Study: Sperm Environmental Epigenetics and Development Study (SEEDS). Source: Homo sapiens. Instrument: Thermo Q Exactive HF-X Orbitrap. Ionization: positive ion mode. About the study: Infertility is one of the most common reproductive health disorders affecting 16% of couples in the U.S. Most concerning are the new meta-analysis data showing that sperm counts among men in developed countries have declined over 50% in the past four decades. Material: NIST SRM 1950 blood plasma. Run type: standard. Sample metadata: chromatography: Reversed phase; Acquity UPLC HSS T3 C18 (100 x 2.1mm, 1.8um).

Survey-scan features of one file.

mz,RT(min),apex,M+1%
205.084,6.63,8.9e5,-
143.107,6.63,6.8e5,-
143.034,6.63,6.1e5,-
269.136,6.63,2.6e5,-
163.073,6.63,1.8e5,-
209.033,6.63,1.5e5,-
128.082,6.63,1.4e5,-
165.089,6.66,3.7e6,8
225.073,6.66,1.9e5,-
143.070,6.66,1.7e5,-
227.089,6.66,1.5e5,-
181.049,6.68,2.8e5,-
82.026,6.68,1.5e5,-
84.960,6.71,9.9e6,-
123.044,6.71,5.8e5,-
207.063,6.71,2.5e5,-
239.059,6.71,2.4e5,-
140.071,6.71,1.3e5,-
215.126,6.73,2.7e6,-
181.029,6.73,1.3e6,-
183.063,6.73,1.3e6,-
174.032,6.73,1.3e6,-
143.071,6.73,3.5e5,-
384.429,6.73,3.1e5,-
163.980,6.73,1.9e5,-
108.959,6.73,1.6e5,-
113.023,6.73,1.4e5,-
75.100,6.76,1.6e5,-
162.113,6.76,1.5e5,-
116.989,6.79,3.3e5,-
122.975,6.81,1.8e6,-
207.099,6.81,1.3e6,-
123.044,6.81,5.6e5,-
163.006,6.81,2.3e5,-
134.118,6.84,1.1e7,-
87.081,6.84,1.0e7,-
151.005,6.84,1.0e7,-
73.065,6.84,7.9e6,-
127.035,6.84,5.8e6,-
174.991,6.84,3.1e5,-
146.060,6.84,1.6e5,-
125.071,6.84,1.6e5,-
196.008,6.84,1.5e5,-
126.055,6.86,4.2e5,-
369.352,6.86,1.5e5,-
152.071,6.89,3.2e5,-
152.017,6.94,9.5e6,-
215.125,6.94,6.6e6,11
173.999,6.94,2.6e6,-
211.094,6.94,1.3e6,-
199.094,6.94,7.7e5,-
179.104,6.94,5.5e5,-
277.096,6.94,4.3e5,-
269.136,6.94,3.2e5,-
163.974,6.94,2.4e5,-
393.210,6.96,2.1e6,-
143.070,6.99,1.8e5,-
152.947,6.99,1.6e5,-
182.042,6.99,1.6e5,-
157.086,6.99,1.5e5,-
134.118,7.01,1.2e7,-
87.081,7.01,1.1e7,-
99.081,7.01,1.1e7,-
300.217,7.01,3.8e6,-
161.012,7.01,3.6e6,-
164.988,7.01,7.8e5,-
221.079,7.01,4.0e5,-
227.089,7.01,2.0e5,-
308.936,7.01,1.5e5,-
141.091,7.04,4.0e5,-
105.040,7.04,1.8e5,-
294.920,7.04,1.7e5,-
181.072,7.04,1.6e5,-
293.935,7.04,1.6e5,-
134.072,7.04,1.5e5,-
178.011,7.04,1.4e5,-
153.091,7.09,1.1e6,-
111.044,7.09,7.9e5,-
207.063,7.09,3.1e5,-
107.028,7.09,1.6e5,-
142.949,7.09,1.4e5,-
84.960,7.12,9.8e6,-
193.084,7.12,6.6e6,9
102.970,7.12,2.6e6,-
189.052,7.12,1.1e6,-
171.102,7.12,7.5e5,-
167.105,7.12,4.6e5,-
83.049,7.12,3.8e5,-
163.073,7.12,3.3e5,-
148.097,7.12,1.9e5,-
127.112,7.12,1.8e5,-
155.070,7.12,1.7e5,-
73.065,7.14,7.7e6,-
149.003,7.14,1.4e6,-
213.110,7.14,1.2e6,-
249.110,7.14,2.3e5,-
113.096,7.14,1.7e5,-
76.039,7.14,1.6e5,-
163.981,7.17,2.2e5,-
117.102,7.17,1.6e5,-
211.144,7.20,2.1e6,-
206.081,7.22,5.2e6,-
228.063,7.22,3.7e6,-
160.076,7.22,6.5e5,-
233.126,7.22,4.9e5,-
269.136,7.22,2.3e5,-
210.110,7.25,1.5e6,-
235.094,7.25,6.3e5,-
123.044,7.25,5.0e5,-
136.076,7.25,2.0e5,-
143.070,7.25,1.5e5,-
143.034,7.27,4.8e5,-
152.071,7.27,3.3e5,-
167.106,7.27,2.4e5,-
153.034,7.30,1.7e6,-
221.079,7.30,1.3e6,-
116.984,7.30,6.6e5,-
177.089,7.30,2.2e5,-
165.052,7.30,1.5e5,-
195.998,7.30,1.5e5,-
151.005,7.33,1.1e7,-
91.039,7.33,8.0e6,-
136.990,7.33,6.9e6,-
161.012,7.33,3.4e6,-
102.970,7.33,2.6e6,-
217.107,7.33,1.5e6,-
173.081,7.33,6.2e5,-
123.044,7.33,5.3e5,-
155.070,7.33,2.4e5,-
203.993,7.33,1.6e5,-
73.065,7.35,7.5e6,-
194.115,7.35,2.6e6,-
226.141,7.35,1.5e6,-
251.089,7.35,4.7e5,-
181.050,7.35,3.8e5,-
139.076,7.35,3.4e5,-
173.035,7.35,2.3e5,-
299.079,7.35,2.0e5,-
205.016,7.35,1.6e5,-
172.133,7.38,6.0e5,-
129.066,7.38,1.8e5,-
75.100,7.38,1.6e5,-
437.236,7.40,2.3e6,-
164.981,7.40,7.3e5,-
271.115,7.40,6.8e5,-
141.091,7.40,3.7e5,-
137.058,7.40,1.8e5,-
195.998,7.40,1.5e5,-
146.060,7.43,5.0e5,-
143.999,7.43,3.1e5,-
163.006,7.43,3.0e5,-
172.033,7.45,3.0e6,-
105.073,7.45,9.0e5,-
199.094,7.45,7.8e5,-
143.034,7.45,4.6e5,-
174.992,7.45,2.7e5,-
135.993,7.45,1.6e5,-
192.973,7.45,1.3e5,-
127.035,7.48,6.7e6,-
161.012,7.48,3.4e6,5
175.026,7.48,2.3e6,-
120.081,7.48,6.2e5,-
129.091,7.48,4.2e5,-
217.032,7.48,4.0e5,-
126.055,7.48,3.6e5,-
135.957,7.48,1.5e5,-
121.065,7.48,1.5e5,-
197.115,7.48,1.5e5,-
151.005,7.51,1.2e7,-
102.970,7.51,2.3e6,-
223.094,7.51,1.0e6,-
172.037,7.51,2.1e5,-
241.068,7.53,3.7e6,-
149.003,7.53,1.3e6,-
159.065,7.53,9.1e5,-
164.987,7.56,6.5e5,-
412.210,7.56,5.8e5,-
164.988,7.56,4.3e5,-
137.060,7.56,2.5e5,-
173.033,7.56,2.2e5,-
196.008,7.56,1.7e5,-
135.033,7.58,5.7e5,-
164.988,7.58,5.3e5,-
128.107,7.58,5.1e5,-
265.105,7.58,2.0e5,-
150.089,7.61,2.5e5,-
194.118,7.61,2.4e5,-
84.960,7.63,9.1e6,-
255.120,7.63,2.2e5,-
142.950,7.63,1.6e5,-
99.081,7.66,1.1e7,-
123.044,7.66,5.1e5,-
161.129,7.66,2.4e5,-
158.087,7.66,1.7e5,-
197.079,7.69,7.0e6,-
203.128,7.69,1.3e6,-
189.112,7.69,7.7e5,-
245.070,7.69,6.0e5,-
157.086,7.69,4.0e5,-
293.935,7.69,1.8e5,-
217.000,7.69,1.6e5,-
165.052,7.69,1.6e5,-
269.136,7.69,1.5e5,-
142.086,7.69,1.5e5,-
179.104,7.74,7.3e5,-
271.115,7.74,6.9e5,-
141.003,7.74,6.3e5,-
267.120,7.74,4.1e5,-
221.079,7.74,3.0e5,-
163.974,7.74,2.3e5,-
143.070,7.74,1.9e5,-
203.059,7.74,1.8e5,-
101.107,7.74,1.4e5,-
134.997,7.76,1.3e7,-
134.118,7.76,1.2e7,-
84.960,7.76,9.7e6,-
91.039,7.76,8.0e6,-
102.970,7.76,2.3e6,-
174.029,7.76,2.2e6,-
253.105,7.76,3.6e5,-
181.049,7.76,2.9e5,-
163.981,7.76,2.7e5,-
168.980,7.79,6.5e6,-
171.034,7.79,3.3e6,-
145.050,7.79,6.0e5,-
151.073,7.79,5.5e5,-
201.024,7.79,3.8e5,-
139.070,7.79,3.7e5,-
137.993,7.79,1.9e5,-
205.016,7.79,1.5e5,-
116.984,7.81,7.3e5,-
356.207,7.81,5.0e5,-
95.086,7.84,1.3e6,-
239.059,7.84,2.2e5,-
133.003,7.84,1.5e5,-
102.970,7.86,2.2e6,-
181.084,7.86,2.1e6,10
213.110,7.86,1.8e6,-
173.117,7.86,4.8e5,-
155.070,7.86,4.6e5,-
285.131,7.86,3.3e5,-
229.075,7.86,3.1e5,-
148.974,7.86,1.9e5,-
159.102,7.86,1.6e5,-
214.967,7.86,1.5e5,-
161.012,7.89,3.0e6,-
195.063,7.89,1.4e6,-
146.060,7.89,4.4e5,-
295.928,7.89,1.7e5,-
107.028,7.89,1.7e5,-
111.023,7.89,1.5e5,-
129.066,7.89,1.5e5,-
97.029,7.89,1.4e5,-
142.123,7.91,2.5e5,-
84.959,7.91,1.8e5,-
372.159,7.94,9.5e6,-
179.064,7.94,2.4e5,-
225.044,7.97,2.0e6,-
241.016,7.97,1.6e6,-
208.990,7.97,4.7e5,-
94.041,7.97,3.0e5,-
241.105,7.99,1.1e6,-
143.034,8.02,3.9e5,-
249.110,8.02,2.8e5,-
197.116,8.02,2.1e5,-
183.099,8.04,1.5e6,-
227.125,8.04,2.4e5,-
113.096,8.04,2.3e5,-
163.061,8.04,1.5e5,-
141.091,8.07,6.8e5,-
153.055,8.07,4.9e5,-
196.008,8.07,1.6e5,-
134.997,8.10,1.1e7,-
224.985,8.10,1.4e6,-
256.003,8.10,1.3e6,-
241.038,8.10,5.7e5,-
163.073,8.10,4.5e5,-
143.069,8.10,1.8e5,-
148.097,8.10,1.8e5,-
149.003,8.12,1.2e6,-
123.044,8.12,5.4e5,-
152.071,8.12,4.0e5,-
181.050,8.12,3.5e5,-
173.025,8.12,3.0e5,-
194.118,8.12,2.9e5,-
243.120,8.12,2.5e5,-
143.070,8.12,1.6e5,-
207.099,8.15,1.1e7,11
73.065,8.15,7.5e6,-
127.035,8.15,6.9e6,-
167.107,8.15,3.2e6,-
185.117,8.15,1.8e6,-
115.076,8.15,9.3e5,-
221.115,8.15,8.7e5,-
121.101,8.15,8.5e5,-
107.086,8.15,6.8e5,-
467.874,8.15,1.8e5,-
160.076,8.15,1.8e5,-
71.049,8.15,1.8e5,-
181.122,8.15,1.8e5,-
163.076,8.17,1.1e6,-
126.055,8.17,3.5e5,-
189.044,8.17,1.9e5,-
183.102,8.17,1.6e5,-
84.960,8.20,9.6e6,-
286.201,8.20,5.9e6,-
139.070,8.20,4.1e5,-
269.136,8.20,1.9e5,-
154.123,8.20,1.8e5,-
155.070,8.20,1.8e5,-
134.118,8.22,1.2e7,-
91.039,8.22,7.4e6,-
102.970,8.22,2.0e6,-
111.081,8.22,8.8e5,-
127.039,8.22,6.3e5,-
149.060,8.22,2.1e5,-
117.935,8.22,2.0e5,-
136.076,8.22,1.6e5,-
231.048,8.22,1.6e5,-
161.012,8.25,3.6e6,4
256.945,8.25,5.0e5,-
163.981,8.25,2.5e5,-
226.962,8.25,2.2e5,-
157.123,8.25,1.4e5,-
181.050,8.27,3.8e5,-
179.989,8.27,1.7e5,-
158.087,8.27,1.7e5,-
160.133,8.27,1.6e5,-
216.008,8.27,1.5e5,-
221.079,8.30,2.1e6,-
237.110,8.30,1.6e6,-
313.143,8.30,1.9e5,-
107.028,8.30,1.9e5,-
196.008,8.30,1.9e5,-
201.073,8.30,1.8e5,-
182.995,8.30,1.8e5,-
164.981,8.32,9.3e5,-
239.059,8.32,1.9e5,-
190.014,8.32,1.8e5,-
190.984,8.32,1.6e5,-
206.991,8.32,1.6e5,-
168.980,8.35,8.2e6,-
286.201,8.35,1.2e6,-
143.034,8.35,5.2e5,-
209.115,8.37,1.3e6,-
223.131,8.37,1.3e6,-
241.141,8.37,8.0e5,-
177.089,8.37,5.1e5,-
169.122,8.37,4.9e5,-
137.059,8.37,2.7e5,-
213.001,8.37,1.5e5,-
146.060,8.37,1.5e5,-
191.104,8.40,6.0e5,-
255.120,8.40,3.5e5,-
119.086,8.40,2.2e5,-
121.983,8.40,1.7e5,-
160.013,8.40,1.4e5,-
185.115,8.43,4.5e6,-
167.104,8.43,9.0e5,-
141.091,8.43,8.0e5,-
151.112,8.43,5.1e5,-
155.031,8.43,2.0e5,-
127.035,8.45,7.1e6,-
103.075,8.45,4.7e6,5
277.141,8.48,1.7e6,-
195.099,8.50,4.8e6,8
219.028,8.50,8.4e5,-
249.110,8.50,4.3e5,-
187.133,8.50,3.2e5,-
173.117,8.50,2.7e5,-
329.157,8.50,2.6e5,-
414.270,8.50,1.9e5,-
107.028,8.50,1.8e5,-
139.048,8.53,2.3e5,-
120.980,8.55,1.0e7,-
127.035,8.55,6.8e6,-
235.094,8.55,1.1e6,-
723.858,8.55,9.1e5,49
579.087,8.55,3.5e5,-
174.992,8.55,2.6e5,-
134.038,8.55,1.8e5,-
195.018,8.58,7.5e5,-
723.607,8.58,5.3e5,124
143.034,8.58,4.6e5,-
205.084,8.58,3.2e5,-
146.118,8.58,2.2e5,-
151.002,8.58,1.8e5,-
231.048,8.58,1.8e5,-
137.990,8.58,1.8e5,-
152.017,8.60,5.3e5,-
211.130,8.60,4.5e5,-
75.100,8.60,1.7e5,-
308.936,8.63,2.5e5,-
173.025,8.63,2.2e5,-
142.949,8.63,2.1e5,-
178.011,8.63,1.8e5,-
189.044,8.63,1.8e5,-
155.956,8.63,1.6e5,-
134.997,8.66,1.1e7,-
168.980,8.66,9.9e6,-
